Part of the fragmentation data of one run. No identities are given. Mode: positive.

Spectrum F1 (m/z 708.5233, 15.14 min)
m/z	RA
112.9954	123
123.1156	120
134.9812	569
169.0266	343
263.2337	241
337.2712	400
451.2257	146
495.2577	424
496.2729	181
551.3263	549
552.3359	196
573.4901	301
574.4953	167
595.4689	551
596.4689	298
597.4847	124
599.5024	999
600.5084	200
607.3900	468
608.4034	248
663.4548	320
664.4559	201

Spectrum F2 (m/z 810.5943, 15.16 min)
m/z	RA
184.0439	62
184.0729	999
186.0785	110
211.1436	77
215.1736	122
229.1523	69
236.0907	90
253.2175	61
265.2472	74
291.2167	59
301.2484	59
321.2589	78
326.3182	60
339.2633	254
340.2751	83
382.1968	59
492.3105	639
493.2386	73
493.3192	348
494.3130	84
807.5638	59
808.4910	81

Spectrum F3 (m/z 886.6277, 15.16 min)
m/z	RA
158.9653	24
177.0898	19
189.1629	22
191.1436	35
203.1823	19
217.1757	18
236.0953	32
301.2173	21
323.2708	86
339.2700	47
341.2828	158
342.2854	23
357.2761	190
358.2844	33
492.3072	113
493.3246	25
494.3271	999
495.3285	363
496.3343	39
686.4337	20
850.6128	47

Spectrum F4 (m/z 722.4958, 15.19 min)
m/z	RA
117.0902	34
148.9934	40
277.1548	34
401.2711	38
439.2091	96
440.2088	39
495.1555	34
495.2082	66
495.2657	641
496.2681	180
551.2693	44
551.3270	613
552.3333	284
553.3326	71
607.3912	442
608.3961	201
609.4061	57
663.4526	314
664.4584	140
665.4648	56
685.4336	999
686.4427	60

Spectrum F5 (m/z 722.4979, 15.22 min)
m/z	RA
97.0656	15
255.2163	12
383.1426	21
439.2035	124
440.2049	23
495.2658	509
496.2684	146
497.2698	20
548.5524	11
551.2385	16
551.3279	497
552.3297	211
553.3344	45
607.3916	338
608.3896	127
609.4052	25
663.4549	139
664.4576	119
665.4680	23
685.3152	15
685.4353	999
686.4341	15

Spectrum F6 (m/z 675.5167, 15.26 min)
m/z	RA
105.0778	100
113.0614	112
145.0932	93
195.0025	142
355.2679	99
375.2488	999
376.2538	349
377.1678	175
391.2415	104
435.2840	180
436.2755	275
495.2557	129
514.4478	90
574.4927	117
590.4743	336
622.0112	94
659.4931	202
672.5289	90
673.4958	106
673.5259	128
675.5190	884

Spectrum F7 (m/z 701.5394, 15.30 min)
m/z	RA
145.1026	41
169.0250	54
187.1303	44
308.2598	50
401.2659	999
402.2696	252
417.2624	140
427.2542	41
495.2758	69
551.3376	44
573.4899	86
574.4885	55
641.5245	98
642.4439	40
669.4541	41
669.4940	55
698.4988	106
698.5472	67
699.4146	41
699.4772	75
699.5207	158
701.5344	635

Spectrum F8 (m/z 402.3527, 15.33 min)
m/z	RA
115.9649	44
121.0678	63
136.0513	155
137.0586	999
138.0675	145
147.1152	86
149.0988	47
150.0657	97
163.0748	41
177.0903	568
178.0946	154
191.1048	70
191.1436	140
222.0218	61
248.0767	48
262.0476	242
264.0384	77
271.1118	65
278.0822	79
280.0677	54
344.0178	51
402.3508	227

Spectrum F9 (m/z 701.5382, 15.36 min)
m/z	RA
125.0184	18
299.2347	12
323.2573	59
324.2590	12
341.2495	12
401.2651	999
402.2696	239
403.2740	22
495.2646	14
599.4968	30
600.4991	11
641.5167	14
698.5417	55
699.5483	32
701.5325	787

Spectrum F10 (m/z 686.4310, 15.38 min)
m/z	RA
261.2200	14
313.2763	11
573.4826	32
574.4920	12
686.4383	999

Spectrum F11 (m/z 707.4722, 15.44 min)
m/z	RA
134.9805	209
337.2774	31
349.2458	24
439.2010	157
440.2049	31
451.2211	26
495.2647	884
496.2674	232
551.3275	999
552.3317	299
553.3306	37
573.4897	110
574.4946	31
595.4667	148
596.4697	102
599.4995	59
607.3912	842
608.3927	266
609.3900	36
663.4500	368
664.3940	32
664.4601	200

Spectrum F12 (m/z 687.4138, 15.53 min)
m/z	RA
261.2220	18
313.2695	17
573.4873	61
574.4878	30
685.2739	12
685.4351	999
685.5504	32

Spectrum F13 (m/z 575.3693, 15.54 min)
m/z	RA
97.1032	97
109.1025	51
124.0056	88
135.1175	57
209.0534	636
210.0569	92
334.2377	652
335.2447	97
352.2518	257
475.3014	70
475.3524	999
476.3130	71
476.3559	342
477.3768	84
558.4512	63
573.4926	91

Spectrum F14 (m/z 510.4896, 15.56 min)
m/z	RA
193.0787	29
196.2018	207
208.2046	999
209.2082	135
223.0908	36
226.1848	23
226.2143	121
228.2336	56
236.2349	63
242.2539	55
256.2635	89
270.2814	37
274.2749	27
283.2678	57
311.2943	27
494.5031	39

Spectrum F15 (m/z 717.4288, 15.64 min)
m/z	RA
228.1461	125
340.2712	61
402.2891	153
414.2966	159
416.3083	196
441.2148	109
481.2444	126
497.2768	316
498.2780	141
514.2429	135
591.3087	69
647.4117	66
655.3643	74
669.4028	999
670.4078	615
671.3956	93
687.4120	237
702.4005	981
703.4059	493
704.3967	66
715.5470	440
717.4269	254

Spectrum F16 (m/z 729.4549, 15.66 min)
m/z	RA
123.1119	16
133.1050	17
156.9606	49
263.2292	16
301.2072	39
323.1972	48
324.2025	27
429.2418	19
451.2159	30
452.2249	31
473.2091	66
563.3739	16
599.5009	46
621.4828	41
658.5212	19
669.5021	17
685.3253	20
685.4359	999
686.4371	658
687.4424	152
688.4459	36
726.4541	35

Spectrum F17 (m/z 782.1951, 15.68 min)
m/z	RA
168.0573	63
223.0622	83
226.0496	59
285.0146	44
286.0091	63
287.0053	161
299.0653	86
300.0578	92
302.0540	52
355.0703	129
356.0667	134
357.0627	191
358.0712	162
359.0689	63
360.0329	116
361.0216	95
362.0265	105
371.1045	52
374.0996	51
417.0452	50
431.0913	64
782.1890	999

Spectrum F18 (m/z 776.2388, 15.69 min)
m/z	RA
167.0551	116
223.0633	396
225.0453	153
266.9984	69
281.0497	103
285.0085	320
297.0836	72
299.0610	579
300.0621	157
301.0569	72
341.0194	79
355.0687	999
356.0685	335
357.0662	161
359.0277	496
360.0270	132
361.0277	76
371.1004	259
372.0989	101
373.0840	98
429.0850	217
430.0913	91

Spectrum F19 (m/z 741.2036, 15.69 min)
m/z	RA
147.0655	192
149.0438	196
167.0536	289
225.0426	160
239.0956	241
240.0971	110
281.0505	215
285.0090	142
299.0602	999
300.0594	340
301.0587	142
344.9794	135
355.0653	133
359.0264	426
360.0261	183
361.0312	146
415.0386	107
461.2853	390
535.2966	108
591.3536	179
647.4252	168
739.5501	951

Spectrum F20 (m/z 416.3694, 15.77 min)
m/z	RA
97.1031	20
122.0730	78
123.0802	31
138.0680	20
146.0990	18
150.0682	179
151.0753	999
152.0783	198
164.0822	45
177.0888	57
191.1058	281
192.1104	24
193.1120	33
374.2001	18
416.3640	224

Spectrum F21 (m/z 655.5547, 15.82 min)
m/z	RA
93.0712	37
95.0417	49
113.0585	199
237.1178	34
277.2530	999
278.2552	207
295.2040	33
295.2611	490
296.2680	107
313.2697	48
355.2706	35
373.2349	71
375.2565	64
653.4675	43
653.5180	70

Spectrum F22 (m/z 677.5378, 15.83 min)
m/z	RA
125.0225	58
323.2555	62
377.1741	20
377.2654	999
378.2693	183
379.2759	30
437.1926	17
493.2525	79
494.2504	26
495.2625	51
549.2576	19
549.3130	122
550.3173	43
551.3342	27
575.5067	17
576.5010	20
605.3749	89
606.3835	40
607.3896	19
661.4321	66
662.4379	25
677.5295	631

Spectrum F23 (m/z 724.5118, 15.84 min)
m/z	RA
148.9992	28
439.2008	32
493.2491	41
495.2698	126
496.2748	44
549.3123	138
550.3172	32
551.3239	160
552.3317	69
605.3744	180
606.3848	63
607.4022	71
608.3884	33
661.3861	32
661.4332	179
662.4411	94
663.4522	65
679.4471	73
680.4471	33
685.4368	999
686.4431	309
687.4470	23

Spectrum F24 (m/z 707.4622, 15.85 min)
m/z	RA
134.9817	789
239.2370	95
429.2391	84
439.2029	148
440.2033	83
451.2214	204
495.2664	672
496.2693	236
551.3278	700
552.3271	193
553.3359	81
573.4888	712
574.4860	246
595.4721	999
596.4711	419
597.4789	147
599.5170	79
607.3972	484
608.3920	182
663.4488	419
704.4521	107
707.4628	508

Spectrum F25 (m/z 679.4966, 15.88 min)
m/z	RA
125.0210	94
323.2582	53
377.2646	999
378.2689	141
383.1427	49
401.2655	250
402.2671	78
437.1893	54
439.2023	167
493.2505	131
495.2633	164
511.2633	148
512.2641	49
549.3110	198
551.3224	58
567.3275	140
568.3292	65
605.3754	165
623.3818	63
661.4362	106
677.5322	489
679.4912	183

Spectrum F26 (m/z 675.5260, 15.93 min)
m/z	RA
109.1025	53
179.0650	47
189.0878	45
277.2477	43
285.2612	41
302.2903	40
321.2378	400
322.2422	170
323.2419	57
377.2659	999
378.2680	151
383.1656	55
389.2658	40
401.2658	138
437.1794	41
573.4911	109
617.5289	78
661.4404	79
672.3858	321
672.5276	297
673.3902	246
673.5231	158

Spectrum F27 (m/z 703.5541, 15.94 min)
m/z	RA
95.0860	18
131.0878	18
134.9822	82
175.1519	22
261.2221	19
323.2596	37
403.2797	289
404.2793	66
405.2935	19
417.2614	24
451.2217	33
573.4833	117
574.4862	53
575.4902	29
595.4695	101
643.5267	29
671.4191	26
700.5346	20
701.2767	19
701.4307	999
701.5662	26
703.5459	217

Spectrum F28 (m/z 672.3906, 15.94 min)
m/z	RA
95.0835	28
109.0944	26
147.1126	36
175.1351	28
211.0979	32
255.1568	26
257.0138	26
277.2626	95
295.2705	56
321.2024	26
321.2398	157
339.2708	50
377.2673	299
414.3015	108
573.4810	48
611.4956	28
612.5290	29
617.5155	87
670.5112	27
672.3876	999

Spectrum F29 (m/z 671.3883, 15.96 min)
m/z	RA
123.0451	12
215.1778	9
224.1712	9
227.1801	10
243.1801	10
275.2070	11
277.2229	9
277.2557	22
295.2605	12
321.2462	31
339.2683	39
353.1672	12
377.2686	35
414.2983	24
415.3009	16
418.0892	8
614.4926	10
669.4137	9
669.4908	10
671.3831	999

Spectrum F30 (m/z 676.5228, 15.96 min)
m/z	RA
249.1431	61
321.1877	79
321.2397	712
322.2385	131
323.2442	63
377.2671	999
378.2719	200
379.2761	146
401.2687	158
403.2900	140
495.2560	76
549.2983	70
551.3271	138
573.4791	68
605.3895	58
623.3805	81
661.4468	58
663.4538	59
672.3937	66
673.3898	302
674.4088	67
676.5228	910

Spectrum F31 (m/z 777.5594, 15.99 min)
m/z	RA
117.0876	25
185.0409	17
299.2401	19
313.2770	29
329.2419	32
337.2759	20
355.0714	29
356.0781	18
359.2528	25
360.2540	21
380.7630	18
401.2657	352
402.2707	84
497.3131	84
498.3141	35
521.3086	158
522.3063	55
607.2860	23
639.4971	115
640.4872	31
775.5361	31
777.5549	999

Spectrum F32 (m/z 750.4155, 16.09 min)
m/z	RA
612.4528	28
613.4779	40
693.3444	89
709.3819	999
710.3132	43
710.3785	480
711.2452	29
711.3797	534
712.3843	185
713.3970	60
747.4689	31

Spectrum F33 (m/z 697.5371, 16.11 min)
m/z	RA
110.1046	41
123.0429	60
205.1959	37
216.1833	45
233.1679	39
296.2426	44
337.1845	44
345.2383	152
347.1745	45
401.2691	45
403.2945	48
414.2976	64
417.2622	43
464.3022	37
627.4966	87
637.4984	83
666.9154	40
695.4322	39
695.5173	233
697.5376	999

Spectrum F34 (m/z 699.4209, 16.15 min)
m/z	RA
95.0880	33
120.0861	26
239.2358	37
301.2576	26
335.2582	29
347.2161	25
401.2708	39
402.2786	29
414.2927	26
415.2297	28
417.2603	50
419.2460	50
573.4792	38
629.4757	107
630.4760	51
671.3748	25
697.3934	31
697.4439	45
697.4810	87
697.5356	511
699.4131	999

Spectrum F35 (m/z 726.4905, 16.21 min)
m/z	RA
149.0010	47
156.9630	30
363.1956	36
451.2156	89
473.2049	46
535.2928	97
549.3065	30
552.3281	32
591.3597	123
592.3570	82
593.3460	30
597.4769	40
599.5010	45
647.4186	370
648.4264	170
649.4275	38
655.4890	75
685.4336	999
686.4407	585
687.4371	124
723.5636	49
724.4999	31

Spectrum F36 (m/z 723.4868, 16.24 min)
m/z	RA
148.9977	122
195.1037	53
375.2456	166
401.2614	132
495.2689	85
535.3081	50
551.3344	105
552.3202	76
591.3667	124
597.4843	42
598.5036	59
607.3936	51
647.4231	267
655.4975	351
656.4928	229
657.5223	45
663.4379	42
679.4401	43
685.3185	48
685.4341	999
686.4359	202
721.5605	61

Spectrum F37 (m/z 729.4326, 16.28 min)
m/z	RA
123.0380	23
277.1488	22
301.2083	51
323.1879	58
401.3182	24
429.2390	26
451.1667	23
451.2207	101
452.2203	28
473.2050	63
474.2193	25
591.3502	30
592.3560	21
647.4207	55
659.4976	24
683.4324	114
684.4363	57
685.4348	616
686.4388	516
687.4391	104
727.4977	25
729.4277	999

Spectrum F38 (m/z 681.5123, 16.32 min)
m/z	RA
123.0399	36
221.1146	32
237.1142	35
251.1231	52
299.2344	34
303.2704	48
325.1897	37
341.2372	51
385.2652	37
401.1908	35
401.2642	999
402.2755	259
403.2729	48
495.2597	76
551.3337	40
573.4954	42
607.3923	42
608.4034	42
621.4896	118
622.4833	65
679.5291	33
681.5092	703

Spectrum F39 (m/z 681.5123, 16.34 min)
m/z	RA
125.0205	15
169.0282	14
237.1109	11
259.1283	11
341.2406	15
401.1762	15
401.2665	999
402.2696	155
403.2736	52
439.2180	19
495.2639	26
496.2657	30
506.3206	12
551.3214	11
552.3378	25
579.4797	20
580.4664	13
607.3871	13
608.3853	11
621.4846	41
622.4915	18
681.5052	751

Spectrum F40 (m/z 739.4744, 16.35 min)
m/z	RA
243.0625	25
281.1665	28
329.1589	28
333.1529	50
401.2671	712
402.2635	180
403.2687	28
632.9288	26
647.4263	26
681.3867	38
681.5076	999
682.5106	419
683.4601	25
683.5170	108
684.5635	27
736.4827	29
737.5439	89

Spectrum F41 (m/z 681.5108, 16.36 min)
m/z	RA
125.0195	27
299.2395	11
401.2651	999
402.2690	254
403.2736	28
579.4712	16
681.5061	684

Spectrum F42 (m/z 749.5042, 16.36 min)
m/z	RA
109.0987	11
121.0637	11
125.0175	24
170.9946	12
281.0178	11
293.1068	14
319.2669	20
325.2168	15
371.2457	12
401.2654	644
402.1866	14
402.2675	227
403.2785	49
681.3844	13
681.5052	999
682.5125	423
683.5104	96
684.5167	13
709.3829	85
710.3809	26
711.3802	41
746.4911	14

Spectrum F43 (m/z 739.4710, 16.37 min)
m/z	RA
122.1066	26
164.0839	28
203.0166	34
333.1523	34
335.1645	39
401.2151	29
401.2676	636
402.2672	201
579.4775	55
671.5371	35
681.3660	56
681.4404	88
681.5051	999
682.5068	533
683.5168	85
736.5671	66

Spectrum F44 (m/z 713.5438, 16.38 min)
m/z	RA
95.0889	154
114.0646	176
207.0957	194
335.1704	489
351.2508	204
375.1959	461
387.3121	158
414.3088	166
445.2955	212
497.2738	152
553.3433	222
599.4922	220
609.3959	200
653.5227	999
654.5045	364
655.5392	269
669.4280	178
702.4121	164
710.5463	277
711.5228	170
711.6331	152

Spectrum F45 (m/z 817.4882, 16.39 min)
m/z	RA
153.1446	42
195.0961	49
268.1376	39
401.2710	388
402.2716	122
542.4869	32
621.4235	32
681.5087	999
682.5104	276
683.5054	51
814.5576	36

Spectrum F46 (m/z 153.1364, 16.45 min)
m/z	RA
96.0827	194
98.0831	124
111.0924	72
116.0591	50
124.0999	63
126.9633	62
137.1084	53
153.1382	999

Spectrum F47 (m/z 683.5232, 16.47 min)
m/z	RA
121.1005	95
125.0986	95
165.0593	57
169.0248	64
321.2401	500
322.2426	143
325.2066	74
385.2708	93
401.2659	514
402.2681	116
457.7394	60
495.2648	68
552.3481	89
573.4450	60
573.4932	204
574.4890	60
615.5013	74
621.5002	72
622.4980	76
623.4989	68
681.5096	494
683.5164	999

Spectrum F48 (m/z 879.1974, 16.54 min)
m/z	RA
211.0233	120
285.0398	106
359.0529	315
360.0623	135
377.0552	49
433.0772	367
434.0657	124
435.0775	119
467.1004	392
468.1051	227
469.0928	93
541.1193	999
542.1196	687
543.0287	58
543.1178	458
544.1243	137
545.1027	51
615.1354	153
616.1450	126
618.1306	57

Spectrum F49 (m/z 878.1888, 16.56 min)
m/z	RA
136.9980	71
175.0975	51
215.1247	67
359.0562	207
360.0550	107
361.0510	85
393.0871	69
433.0751	254
434.0681	101
435.0768	136
467.1038	381
468.0989	197
469.1101	85
541.1202	999
542.1236	358
543.1111	225
544.1145	158
615.1621	103
616.1508	60
617.1384	81

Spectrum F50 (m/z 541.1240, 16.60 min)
m/z	RA
123.0425	49
132.9835	78
150.0479	43
193.0802	43
221.1077	42
236.2333	72
237.1115	42
251.1201	59
256.2585	232
274.2693	53
284.2961	89
285.2932	89
301.0578	92
311.2880	148
541.1229	999

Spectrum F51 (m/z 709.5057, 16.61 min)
m/z	RA
134.9801	368
359.2534	428
360.2515	108
361.2647	109
495.2642	454
496.2688	174
551.3275	632
552.3282	171
573.4893	201
574.4907	163
595.4697	543
596.4724	186
597.4782	110
607.3933	334
608.3931	315
641.4554	107
641.5134	999
642.5115	623
643.5238	179
663.4474	279
706.5604	106
707.4630	301

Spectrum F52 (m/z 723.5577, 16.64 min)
m/z	RA
123.0383	25
148.9974	249
361.2632	117
362.2789	42
445.2942	274
446.2574	24
446.2991	74
447.2949	28
495.2588	45
496.2627	30
549.3119	26
551.3277	47
575.5040	58
576.4990	42
597.4827	145
598.4851	49
685.4383	411
686.3952	33
686.4568	65
721.4299	25
721.5411	34
723.5516	999

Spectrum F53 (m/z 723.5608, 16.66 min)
m/z	RA
109.1011	12
115.0742	9
148.9972	68
251.1251	10
361.2702	118
362.2737	33
445.2911	298
446.2947	82
447.2933	41
467.2424	13
495.2717	10
575.5041	17
597.4875	33
598.4943	35
616.4367	10
663.5347	19
664.5221	9
685.3748	15
685.4357	147
686.4327	35
721.4619	13
723.5530	999

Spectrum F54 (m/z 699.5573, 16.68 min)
m/z	RA
117.0688	27
183.0349	37
193.0809	52
233.1700	40
237.0748	26
239.1297	34
337.2755	57
345.2374	33
439.2073	36
575.4876	49
639.5283	30
641.5014	64
696.5593	27
697.5237	91
699.5533	999

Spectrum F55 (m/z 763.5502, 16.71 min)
m/z	RA
100.1141	45
401.2600	208
402.2625	57
403.2784	105
404.2811	56
486.2850	45
653.4694	45
699.5511	54
703.5228	90
763.5466	999

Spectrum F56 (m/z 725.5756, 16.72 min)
m/z	RA
148.9964	297
323.1928	43
361.2717	85
362.2693	27
363.2827	112
364.2900	24
445.2935	140
446.2798	27
451.2229	40
467.2534	34
567.3130	28
575.4944	72
576.5022	47
597.4811	69
598.4928	43
658.5128	24
665.5575	25
685.4312	741
686.4447	287
687.4398	52
723.5517	430
725.5693	999

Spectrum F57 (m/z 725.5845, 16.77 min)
m/z	RA
148.9964	378
362.2910	46
363.2888	172
377.2676	76
445.2870	49
446.2900	55
575.5056	148
576.5178	41
597.4940	139
598.4858	77
647.4148	49
657.5042	196
658.5048	55
663.5178	41
665.5562	53
666.5502	46
685.4345	999
686.3763	48
686.4378	428
687.4504	107
723.4901	155
723.5508	491

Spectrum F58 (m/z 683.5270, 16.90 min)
m/z	RA
169.0284	51
219.1386	47
305.2274	49
341.2454	56
351.1778	45
401.2183	47
401.2657	999
402.2678	319
403.2896	150
404.2804	98
414.9772	50
496.2824	50
551.3173	46
623.4922	56
624.5046	80
625.5111	46
681.5488	56
683.5266	837

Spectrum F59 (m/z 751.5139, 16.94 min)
m/z	RA
125.0189	20
401.2656	599
402.2686	160
403.2757	74
581.4935	19
582.4878	12
683.5208	999
684.3987	16
684.5251	504
685.5209	110
686.5283	14
709.3765	14
710.3831	14
711.3749	17

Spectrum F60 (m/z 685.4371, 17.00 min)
m/z	RA
108.0868	11
117.9604	13
121.1038	11
125.0197	47
327.2151	11
387.1970	11
401.2690	999
402.2711	215
403.2801	56
573.4934	35
574.4985	14
581.4982	11
623.4957	12
683.5264	641
685.4410	579

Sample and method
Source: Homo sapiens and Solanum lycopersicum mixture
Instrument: maXis
Extract: 70/30 methanol/water, SPE Oasis HLB
Serum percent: 0
Material: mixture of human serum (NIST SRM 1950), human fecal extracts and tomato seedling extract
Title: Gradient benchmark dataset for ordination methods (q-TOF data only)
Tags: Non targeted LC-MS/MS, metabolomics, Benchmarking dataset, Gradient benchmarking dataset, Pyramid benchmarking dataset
